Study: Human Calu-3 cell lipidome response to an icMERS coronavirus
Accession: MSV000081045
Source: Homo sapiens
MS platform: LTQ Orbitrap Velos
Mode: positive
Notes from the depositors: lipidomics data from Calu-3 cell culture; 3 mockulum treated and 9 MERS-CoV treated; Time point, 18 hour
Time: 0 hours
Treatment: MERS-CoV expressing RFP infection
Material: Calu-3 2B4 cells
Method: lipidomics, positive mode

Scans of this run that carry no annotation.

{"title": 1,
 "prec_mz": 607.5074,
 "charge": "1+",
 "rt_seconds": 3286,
 "x": [279.228, 551.337, 589.574, 309.263, 265.221, 266.158, 267.255, 261.244, 291.209, 277.264, 268.239, 225.162, 281.231, 169.040, 185.145, 149.028, 134.973, 533.590, 293.235],
 "rel_int": [100.0, 28.0, 16.3, 5.6, 5.1, 5.1, 4.2, 4.1, 3.6, 3.4, 3.0, 2.8, 2.8, 2.8, 2.5, 2.4, 2.2, 2.1, 2.0]}

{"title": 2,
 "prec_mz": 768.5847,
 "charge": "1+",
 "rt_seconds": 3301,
 "x": [184.035, 709.583, 185.005, 627.644, 527.448, 585.682, 186.040, 528.528, 526.443, 626.665, 670.615],
 "rel_int": [100.0, 42.0, 19.5, 15.1, 7.1, 6.2, 5.2, 2.7, 2.7, 2.4, 2.1]}

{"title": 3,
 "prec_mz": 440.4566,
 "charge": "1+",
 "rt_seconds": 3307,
 "x": [422.494, 423.455, 298.359, 412.474, 384.410, 352.427, 405.413, 123.075, 306.326, 287.224, 397.428, 184.909, 398.442, 286.339, 379.447, 382.426, 387.395, 329.385, 362.160, 293.298, 193.094, 310.998],
 "rel_int": [100.0, 50.3, 15.5, 15.3, 12.4, 11.9, 9.2, 8.4, 7.9, 7.7, 7.7, 7.2, 7.0, 5.7, 5.7, 5.6, 5.4, 5.4, 5.3, 5.1, 5.0, 4.9]}

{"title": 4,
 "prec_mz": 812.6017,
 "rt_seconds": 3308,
 "x": [183.985, 627.601, 185.003, 207.927, 725.644, 753.549, 605.607, 714.646, 186.018, 689.546, 769.481],
 "rel_int": [100.0, 83.2, 21.6, 13.7, 11.1, 10.2, 9.9, 7.3, 6.3, 3.0, 2.7]}

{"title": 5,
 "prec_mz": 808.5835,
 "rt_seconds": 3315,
 "x": [183.974, 748.612, 749.583, 628.700, 646.645, 624.649, 747.630, 625.647, 623.667],
 "rel_int": [100.0, 54.7, 25.1, 20.5, 10.7, 8.5, 5.4, 4.4, 2.4]}

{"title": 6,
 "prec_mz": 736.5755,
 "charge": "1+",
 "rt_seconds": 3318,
 "x": [184.050, 185.026, 186.045, 378.414],
 "rel_int": [100.0, 29.9, 10.3, 2.6]}

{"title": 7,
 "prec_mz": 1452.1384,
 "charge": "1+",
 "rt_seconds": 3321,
 "x": [718.659, 734.615, 748.620, 732.669, 917.684, 717.815, 1393.151, 735.613, 716.636, 692.653, 901.742, 760.665],
 "rel_int": [100.0, 66.9, 13.7, 11.4, 9.6, 7.4, 5.0, 4.9, 4.2, 4.0, 3.2, 3.1]}

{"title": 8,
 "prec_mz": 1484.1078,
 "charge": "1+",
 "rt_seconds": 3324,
 "x": [768.643, 742.693, 718.735, 766.632, 1424.902, 730.706, 716.748, 748.684, 750.762, 690.820, 782.794, 737.435, 792.427, 920.905, 735.761, 749.907, 738.564, 736.738, 944.798, 722.798, 763.709, 923.777],
 "rel_int": [100.0, 68.6, 48.5, 37.9, 37.7, 21.3, 20.4, 16.5, 15.5, 14.2, 14.0, 13.0, 11.9, 11.2, 11.0, 9.4, 8.4, 8.3, 8.1, 7.4, 7.0, 6.6]}

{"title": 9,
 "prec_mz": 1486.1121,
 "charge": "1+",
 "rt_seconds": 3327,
 "x": [768.715, 718.768, 744.722, 782.803, 742.743, 901.864, 794.756, 1427.339, 951.686, 692.762, 732.670, 599.742, 719.905, 694.732, 1426.689, 733.709, 795.854, 829.904, 308.159, 871.818, 720.775, 758.761],
 "rel_int": [100.0, 58.4, 33.3, 28.8, 27.1, 11.3, 10.3, 9.4, 9.2, 6.5, 6.2, 5.8, 5.6, 4.4, 4.3, 3.9, 3.8, 3.4, 3.4, 3.0, 2.7, 2.2]}

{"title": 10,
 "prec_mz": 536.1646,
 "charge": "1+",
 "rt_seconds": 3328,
 "x": [281.051, 299.062, 415.037, 149.045, 344.977, 341.018, 147.066, 221.084, 326.966, 359.029, 223.064, 167.055, 239.095, 225.043, 503.108, 355.071],
 "rel_int": [100.0, 67.8, 49.7, 47.0, 16.3, 15.8, 14.8, 13.2, 12.0, 10.7, 10.2, 5.5, 4.0, 3.5, 2.9, 2.7]}

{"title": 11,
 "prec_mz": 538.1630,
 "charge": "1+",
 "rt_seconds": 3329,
 "x": [283.049, 281.051, 149.045, 301.059, 417.035, 299.062, 282.052, 346.974, 300.063, 147.066, 343.016, 328.964, 151.042, 221.085, 361.027, 223.066, 150.044, 344.977, 167.056, 416.037, 341.018, 415.038],
 "rel_int": [100.0, 89.6, 85.8, 70.3, 62.0, 60.8, 41.0, 29.8, 27.2, 26.5, 22.9, 22.9, 22.8, 18.5, 12.1, 11.7, 11.3, 11.3, 9.8, 9.4, 8.8, 8.4]}

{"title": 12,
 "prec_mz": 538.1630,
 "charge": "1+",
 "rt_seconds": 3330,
 "x": [521.201, 505.183, 283.062, 281.057, 520.198, 282.064, 504.426, 301.073],
 "rel_int": [100.0, 37.5, 10.9, 7.8, 5.6, 4.4, 3.4, 2.4]}

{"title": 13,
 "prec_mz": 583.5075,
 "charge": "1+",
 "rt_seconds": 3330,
 "x": [279.284, 565.608, 269.217, 491.568, 285.232, 203.175, 277.293, 509.623, 287.213, 261.307, 201.221, 547.631, 527.491, 271.325, 185.126, 187.180, 145.025, 135.130, 267.229, 297.328, 257.230, 149.104],
 "rel_int": [100.0, 32.1, 24.7, 18.0, 15.8, 10.4, 9.9, 9.4, 8.3, 5.9, 5.7, 5.7, 5.4, 5.0, 4.3, 4.3, 4.0, 3.8, 3.7, 3.6, 3.3, 3.2]}

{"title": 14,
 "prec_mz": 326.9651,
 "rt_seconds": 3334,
 "x": [326.966, 311.941],
 "rel_int": [100.0, 1.1]}

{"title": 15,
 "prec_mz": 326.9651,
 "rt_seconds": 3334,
 "x": [251.048, 308.354, 175.051, 309.307, 267.139],
 "rel_int": [100.0, 18.6, 16.9, 16.7, 13.5]}

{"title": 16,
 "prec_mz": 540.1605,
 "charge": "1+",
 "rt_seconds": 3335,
 "x": [283.049, 419.032, 301.059, 149.045, 285.046, 151.042, 303.057, 284.049, 281.052, 282.052, 417.034, 302.060, 418.034, 299.061, 300.061, 343.015, 348.972, 147.066, 346.974, 150.044, 223.080, 345.012],
 "rel_int": [100.0, 81.3, 69.9, 58.9, 43.3, 42.1, 35.3, 33.0, 32.1, 29.6, 29.1, 23.9, 23.4, 22.6, 17.1, 16.8, 15.4, 14.5, 13.5, 12.4, 12.3, 12.2]}

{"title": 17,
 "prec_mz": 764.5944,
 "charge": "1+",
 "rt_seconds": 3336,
 "x": [184.074, 186.078, 185.077, 187.081, 125.000],
 "rel_int": [100.0, 43.2, 41.3, 8.6, 3.0]}

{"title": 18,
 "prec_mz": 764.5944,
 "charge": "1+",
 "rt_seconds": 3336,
 "x": [184.001, 185.003, 186.020, 187.001, 705.573, 499.502, 188.052],
 "rel_int": [100.0, 51.0, 44.7, 13.3, 8.2, 2.6, 2.3]}

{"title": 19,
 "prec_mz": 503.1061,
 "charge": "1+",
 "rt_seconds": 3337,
 "x": [149.045, 281.051, 299.062, 344.977, 147.066, 326.966, 221.084, 341.018, 167.055, 415.037, 359.029, 239.095, 399.005, 324.986, 265.019, 283.031],
 "rel_int": [100.0, 80.6, 55.6, 40.2, 32.5, 31.3, 25.8, 15.3, 12.8, 11.5, 11.1, 7.6, 3.2, 3.1, 2.3, 2.2]}

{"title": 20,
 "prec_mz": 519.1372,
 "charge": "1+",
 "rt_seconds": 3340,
 "x": [281.051, 299.062, 149.045, 344.977, 415.036, 147.066, 326.966, 221.084, 359.028, 223.063, 341.016, 167.056, 477.337, 110.958, 391.335, 250.961, 496.262, 207.024, 257.856, 503.833, 201.861, 344.880],
 "rel_int": [100.0, 71.8, 55.4, 32.6, 25.2, 18.0, 16.6, 11.9, 10.9, 9.2, 9.1, 8.8, 7.1, 6.2, 5.9, 5.9, 5.2, 4.9, 4.9, 4.8, 4.6, 4.5]}

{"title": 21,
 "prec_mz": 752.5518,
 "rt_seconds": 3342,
 "x": [365.309, 364.301, 734.642, 366.323, 391.324, 388.336, 389.365, 390.329, 392.345, 387.346, 693.573, 362.335, 363.327, 572.688, 361.403, 611.680, 266.240, 267.297, 709.645, 590.724],
 "rel_int": [100.0, 72.5, 64.6, 51.3, 48.2, 47.1, 37.6, 32.1, 29.9, 24.9, 13.4, 12.6, 7.9, 5.2, 5.2, 5.2, 3.7, 3.5, 2.6, 2.3]}

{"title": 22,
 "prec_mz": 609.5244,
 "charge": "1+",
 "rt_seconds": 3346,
 "x": [279.222, 591.574, 305.250, 355.057, 311.260, 285.137, 517.541, 277.290, 269.235, 213.156, 287.145, 573.651, 535.554, 227.146, 145.132, 199.184, 171.025, 592.607, 173.057, 189.126, 211.141, 451.523],
 "rel_int": [100.0, 37.1, 19.7, 9.7, 8.3, 7.5, 7.4, 7.4, 6.7, 5.5, 5.4, 4.8, 4.7, 4.3, 3.9, 3.5, 3.5, 3.4, 3.4, 3.4, 3.2, 3.2]}

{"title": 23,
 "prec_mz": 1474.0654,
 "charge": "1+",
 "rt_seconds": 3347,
 "x": [706.743, 744.744, 768.845, 730.672, 750.678, 770.838, 720.777, 724.599, 742.861, 972.875, 738.103, 913.453, 751.511, 732.685, 758.752, 714.667, 387.283, 897.835, 697.597, 364.166],
 "rel_int": [100.0, 90.9, 84.7, 53.6, 41.8, 37.3, 33.3, 31.0, 29.0, 28.9, 24.2, 21.2, 17.2, 15.4, 15.1, 11.9, 11.0, 6.5, 6.1, 4.9]}

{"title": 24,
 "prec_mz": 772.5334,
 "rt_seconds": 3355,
 "x": [184.073, 164.008, 185.077, 631.507, 120.966, 729.483, 489.237, 125.000, 279.268, 186.078, 463.222],
 "rel_int": [100.0, 11.0, 10.3, 9.7, 8.9, 7.4, 3.5, 3.2, 2.7, 2.6, 2.3]}

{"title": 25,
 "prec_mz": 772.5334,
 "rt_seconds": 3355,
 "x": [729.559, 184.012, 631.569, 649.592, 185.008, 386.272, 412.287],
 "rel_int": [100.0, 35.7, 16.5, 8.2, 5.2, 3.3, 3.2]}

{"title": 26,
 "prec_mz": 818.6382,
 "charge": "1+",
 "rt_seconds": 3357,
 "x": [760.635, 184.007, 759.590, 633.718, 677.731, 758.701, 255.168, 309.346, 720.632, 632.814, 552.425],
 "rel_int": [100.0, 55.2, 32.6, 16.9, 10.5, 5.5, 3.5, 3.0, 2.7, 2.7, 2.4]}

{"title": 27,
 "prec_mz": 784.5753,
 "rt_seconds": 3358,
 "x": [146.982, 600.505, 184.074, 724.497, 601.508, 578.523, 725.501, 784.576, 599.501, 579.527, 147.985, 577.519, 723.492, 468.257, 148.986],
 "rel_int": [100.0, 97.7, 78.3, 69.3, 38.1, 37.1, 35.4, 27.7, 17.2, 14.9, 7.3, 6.7, 5.4, 3.1, 2.0]}

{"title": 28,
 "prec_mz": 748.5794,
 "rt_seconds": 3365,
 "x": [183.986, 364.241, 705.533, 385.275, 730.557, 607.570, 704.502, 184.978, 266.225],
 "rel_int": [100.0, 48.1, 21.8, 18.7, 7.4, 5.7, 4.6, 2.8, 2.0]}

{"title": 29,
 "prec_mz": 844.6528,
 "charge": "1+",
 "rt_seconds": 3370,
 "x": [785.593, 786.606, 659.731, 784.600, 661.679, 184.017, 826.785, 658.725, 703.748, 835.710, 639.659, 808.554, 505.522, 787.513, 604.634, 756.689, 580.664, 782.819],
 "rel_int": [100.0, 82.0, 50.3, 24.0, 6.9, 6.8, 6.7, 4.7, 3.9, 3.8, 2.8, 2.7, 2.6, 2.6, 2.4, 2.3, 2.0, 2.0]}

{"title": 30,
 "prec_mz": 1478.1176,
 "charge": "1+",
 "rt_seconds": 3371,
 "x": [718.587, 760.685, 774.688, 943.857, 786.837, 744.722, 692.713, 1419.280, 732.658, 734.771, 901.749, 761.792, 719.225, 716.677, 842.933, 969.762],
 "rel_int": [100.0, 72.1, 14.1, 13.6, 9.8, 9.3, 9.2, 9.0, 8.8, 5.5, 4.9, 4.7, 3.8, 3.0, 2.4, 2.2]}

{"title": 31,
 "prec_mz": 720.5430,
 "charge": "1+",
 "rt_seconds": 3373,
 "x": [184.073, 185.077, 579.526, 186.078, 125.000],
 "rel_int": [100.0, 12.5, 10.1, 4.4, 2.3]}

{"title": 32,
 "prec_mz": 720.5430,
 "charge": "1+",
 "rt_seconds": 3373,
 "x": [579.590, 578.658, 577.664, 184.013],
 "rel_int": [100.0, 26.0, 10.8, 10.4]}

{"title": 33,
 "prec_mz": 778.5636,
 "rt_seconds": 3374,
 "x": [388.293, 389.296, 387.289, 184.074, 391.280, 390.276, 392.283, 719.500, 292.301, 93.070, 95.085, 293.304, 760.568, 121.101, 109.100, 637.565, 185.077, 131.085, 146.982, 714.500],
 "rel_int": [100.0, 74.9, 55.9, 19.0, 18.7, 12.0, 8.6, 5.7, 4.8, 4.4, 4.2, 4.1, 3.6, 3.5, 2.7, 2.6, 2.5, 2.4, 2.2, 2.0]}

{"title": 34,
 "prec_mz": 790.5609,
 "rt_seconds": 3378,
 "x": [184.073, 185.077, 186.078, 731.499, 187.081, 146.982, 607.509],
 "rel_int": [100.0, 36.6, 32.8, 12.1, 6.4, 3.8, 3.2]}

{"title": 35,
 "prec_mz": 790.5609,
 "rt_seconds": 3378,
 "x": [605.586, 183.979, 731.515, 184.968, 185.981],
 "rel_int": [100.0, 26.6, 16.8, 10.5, 8.7]}

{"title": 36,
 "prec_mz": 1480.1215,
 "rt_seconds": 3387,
 "x": [762.712, 719.768, 761.733, 720.729, 718.795, 760.787, 774.736, 748.719, 732.710, 1421.131, 746.699, 775.682, 734.767, 800.833, 693.709, 787.952, 945.850, 776.745, 903.691, 944.894, 747.769, 733.931],
 "rel_int": [100.0, 94.7, 93.2, 77.4, 65.7, 58.5, 44.8, 43.6, 43.2, 39.6, 37.9, 20.9, 18.2, 17.3, 17.2, 15.2, 14.8, 14.1, 13.7, 12.9, 10.2, 10.1]}

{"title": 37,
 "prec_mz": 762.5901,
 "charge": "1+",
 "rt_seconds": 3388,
 "x": [184.035, 185.029, 378.317, 186.018, 385.333, 744.623],
 "rel_int": [100.0, 24.7, 14.6, 7.5, 4.9, 3.0]}

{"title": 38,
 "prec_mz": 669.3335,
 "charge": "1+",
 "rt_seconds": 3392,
 "x": [652.272, 295.265, 340.015, 277.332, 651.118, 650.245],
 "rel_int": [100.0, 87.5, 29.0, 9.3, 5.3, 3.4]}

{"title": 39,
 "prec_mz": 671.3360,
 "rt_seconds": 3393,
 "x": [654.335, 295.288, 297.285, 653.492, 342.039, 296.274, 340.085, 341.023, 277.264, 294.195, 652.445],
 "rel_int": [100.0, 50.5, 25.0, 21.4, 17.5, 16.2, 10.0, 9.1, 5.5, 2.5, 2.3]}

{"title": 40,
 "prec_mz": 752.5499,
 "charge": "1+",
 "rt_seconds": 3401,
 "x": [611.598, 393.323, 392.359, 394.320, 365.303, 734.616, 364.296, 360.290, 366.284, 388.305, 361.270, 359.276, 389.300, 387.319, 733.606, 391.330, 390.283, 693.580],
 "rel_int": [100.0, 79.2, 57.8, 42.3, 35.5, 35.2, 27.3, 20.6, 15.2, 14.1, 13.1, 12.8, 10.8, 7.1, 7.0, 6.8, 5.5, 3.0]}

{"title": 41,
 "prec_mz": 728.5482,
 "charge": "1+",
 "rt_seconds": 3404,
 "x": [365.334, 364.371, 366.316, 710.663, 363.398, 587.650, 669.601, 709.820, 390.350, 391.365, 267.321],
 "rel_int": [100.0, 85.8, 45.1, 23.3, 15.7, 6.3, 3.3, 3.1, 2.8, 2.4, 2.4]}

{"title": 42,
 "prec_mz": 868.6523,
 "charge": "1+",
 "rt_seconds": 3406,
 "x": [810.730, 683.711, 809.718, 809.025, 685.579, 783.820, 850.919, 832.707, 580.185, 852.188, 504.548, 811.850, 585.957, 578.864, 684.781, 686.543, 770.719],
 "rel_int": [100.0, 45.8, 25.0, 16.1, 16.1, 9.2, 9.1, 2.9, 2.7, 2.7, 2.6, 2.5, 2.4, 2.4, 2.3, 2.1, 2.1]}

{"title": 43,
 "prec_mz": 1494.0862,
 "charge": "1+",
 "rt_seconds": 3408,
 "x": [760.653, 734.693, 733.729, 761.649, 732.669, 774.746, 748.802, 1435.151, 762.670, 747.761, 775.765, 943.885, 917.749, 788.752, 787.725, 768.648, 746.775, 944.819, 627.640, 708.712, 858.787, 744.712],
 "rel_int": [100.0, 88.3, 38.7, 27.3, 23.8, 17.1, 13.4, 9.8, 9.3, 5.9, 5.6, 5.2, 5.2, 4.1, 4.1, 3.6, 3.5, 3.0, 2.8, 2.8, 2.8, 2.8]}

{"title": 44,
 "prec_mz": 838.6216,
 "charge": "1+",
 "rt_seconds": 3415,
 "x": [184.015, 653.657, 185.015, 186.059, 262.013, 526.439],
 "rel_int": [100.0, 23.5, 21.9, 7.8, 2.1, 2.0]}

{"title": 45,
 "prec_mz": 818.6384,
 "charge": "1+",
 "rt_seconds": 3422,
 "x": [759.600, 633.628, 677.597, 775.563, 183.945, 760.616, 676.670, 800.712, 758.609, 619.650, 695.602, 774.479, 720.698, 635.544, 504.303],
 "rel_int": [100.0, 64.0, 59.4, 29.3, 21.2, 15.3, 4.7, 4.2, 4.1, 3.5, 3.2, 2.9, 2.5, 2.1, 2.1]}

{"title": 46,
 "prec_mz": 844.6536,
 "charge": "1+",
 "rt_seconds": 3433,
 "x": [659.650, 786.649, 785.642, 703.700, 183.975, 784.774, 658.726, 826.158, 826.936],
 "rel_int": [100.0, 27.2, 18.2, 11.8, 4.4, 3.1, 2.8, 2.7, 2.3]}

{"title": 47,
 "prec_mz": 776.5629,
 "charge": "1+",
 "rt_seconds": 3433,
 "x": [390.311, 184.005, 387.327, 758.607, 185.022, 591.640, 392.325, 418.387, 732.614, 635.634, 416.337, 733.646, 364.272, 652.698, 577.592, 186.055],
 "rel_int": [100.0, 48.7, 31.4, 15.5, 12.0, 9.4, 5.6, 5.6, 4.7, 4.4, 4.1, 3.1, 2.9, 2.7, 2.5, 2.4]}

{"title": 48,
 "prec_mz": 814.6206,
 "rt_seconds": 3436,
 "x": [183.953, 184.946, 629.581, 755.608, 814.613, 185.971, 673.534, 771.598],
 "rel_int": [100.0, 21.4, 10.3, 7.2, 4.9, 3.7, 3.0, 2.7]}

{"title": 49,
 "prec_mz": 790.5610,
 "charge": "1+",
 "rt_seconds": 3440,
 "x": [605.602, 649.582, 747.525, 183.980, 731.543, 404.331, 184.982],
 "rel_int": [100.0, 17.9, 17.2, 9.5, 6.1, 4.1, 3.0]}

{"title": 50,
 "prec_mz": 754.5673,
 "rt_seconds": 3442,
 "x": [613.627, 695.562, 391.325, 365.278, 390.312, 364.278, 366.284, 736.648, 392.304, 389.308, 612.841, 711.545, 363.333, 571.659, 611.680],
 "rel_int": [100.0, 70.6, 61.0, 56.7, 51.8, 51.1, 29.0, 28.3, 25.6, 12.4, 7.6, 7.4, 7.1, 3.9, 3.7]}

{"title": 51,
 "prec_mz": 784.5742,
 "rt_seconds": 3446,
 "x": [184.073, 146.982, 601.507, 725.500, 600.504, 784.580, 724.497, 579.526, 578.522, 599.501, 185.077, 577.518, 147.985, 207.998, 148.986],
 "rel_int": [100.0, 45.7, 34.7, 30.8, 30.1, 22.0, 21.9, 16.6, 13.1, 7.7, 5.4, 3.6, 3.4, 2.7, 2.1]}

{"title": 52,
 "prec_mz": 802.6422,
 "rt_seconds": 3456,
 "x": [184.022, 603.655, 185.027, 744.716, 617.678, 784.799, 416.456, 186.001, 758.706, 743.582, 444.508, 442.406, 390.407, 759.699, 661.700],
 "rel_int": [100.0, 23.9, 23.8, 14.5, 10.6, 9.9, 7.2, 4.8, 4.7, 3.7, 3.6, 3.5, 3.4, 3.0, 2.2]}

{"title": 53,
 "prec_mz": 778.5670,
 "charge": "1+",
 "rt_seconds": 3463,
 "x": [393.329, 392.326, 390.302, 394.314, 760.629, 386.328, 389.352, 385.353, 387.336, 759.649, 184.017, 637.711, 185.022],
 "rel_int": [100.0, 81.8, 67.5, 41.8, 34.6, 33.1, 25.1, 20.0, 18.6, 13.3, 5.5, 3.5, 2.7]}

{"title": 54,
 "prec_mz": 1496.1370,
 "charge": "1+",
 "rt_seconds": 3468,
 "x": [721.642, 720.536, 775.627, 774.670, 722.632, 776.708, 735.700, 734.638, 1437.196, 958.763, 788.766, 789.749, 957.762, 1135.695, 749.680, 959.770, 1136.595, 790.710, 762.835, 748.620, 736.596, 1436.249],
 "rel_int": [100.0, 74.3, 59.5, 40.1, 34.4, 30.2, 14.2, 11.4, 9.3, 9.0, 9.0, 7.8, 6.4, 5.5, 4.7, 4.6, 4.5, 4.3, 4.3, 3.7, 3.5, 3.3]}

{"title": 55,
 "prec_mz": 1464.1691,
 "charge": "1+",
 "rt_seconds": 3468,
 "x": [720.668, 744.642, 745.667, 758.660, 718.644, 719.683, 746.661, 734.699, 927.683, 903.705, 1405.148, 760.825, 732.692],
 "rel_int": [100.0, 72.0, 14.6, 14.3, 14.0, 12.9, 12.4, 11.4, 9.4, 5.1, 5.0, 2.4, 2.1]}

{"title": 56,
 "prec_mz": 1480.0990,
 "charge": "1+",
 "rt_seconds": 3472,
 "x": [720.714, 760.601, 1480.110, 734.665, 774.762, 943.862, 719.654, 746.719, 761.768, 718.758, 1421.264, 735.734, 903.724, 721.662, 745.790, 696.411, 1334.025, 1420.420, 732.766, 884.795, 918.893, 747.830],
 "rel_int": [100.0, 80.5, 30.7, 26.2, 17.0, 14.9, 13.0, 12.4, 9.1, 6.8, 5.7, 4.9, 4.5, 3.4, 3.4, 2.9, 2.7, 2.6, 2.3, 2.1, 2.0, 2.0]}

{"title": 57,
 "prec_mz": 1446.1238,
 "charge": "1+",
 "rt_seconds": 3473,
 "x": [744.676, 603.629, 743.735, 702.642, 742.716, 966.865, 364.428, 770.578, 683.662, 629.624],
 "rel_int": [100.0, 37.5, 13.9, 8.6, 5.8, 5.5, 3.9, 2.7, 2.4, 2.0]}

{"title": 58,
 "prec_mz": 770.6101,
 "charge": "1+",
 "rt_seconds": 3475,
 "x": [629.589, 183.978, 710.563, 711.572, 504.405],
 "rel_int": [100.0, 40.1, 11.8, 4.2, 3.7]}

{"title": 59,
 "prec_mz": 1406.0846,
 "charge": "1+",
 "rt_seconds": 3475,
 "x": [703.609, 702.547, 704.664, 364.269, 365.271, 925.932, 926.921, 339.378, 562.579, 561.517, 340.295, 563.609, 924.949, 685.680, 341.338, 366.420, 391.461, 686.699],
 "rel_int": [100.0, 87.1, 52.9, 48.0, 26.7, 25.4, 24.9, 18.7, 17.7, 11.5, 10.8, 10.4, 9.5, 9.3, 6.2, 4.3, 2.3, 2.1]}

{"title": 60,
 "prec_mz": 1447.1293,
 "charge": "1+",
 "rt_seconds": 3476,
 "x": [746.615, 745.689, 744.664, 604.611, 603.641, 605.654, 968.929, 968.076, 629.729, 703.632, 702.567],
 "rel_int": [100.0, 29.2, 17.4, 16.7, 9.2, 7.3, 4.3, 3.1, 2.9, 2.8, 2.1]}
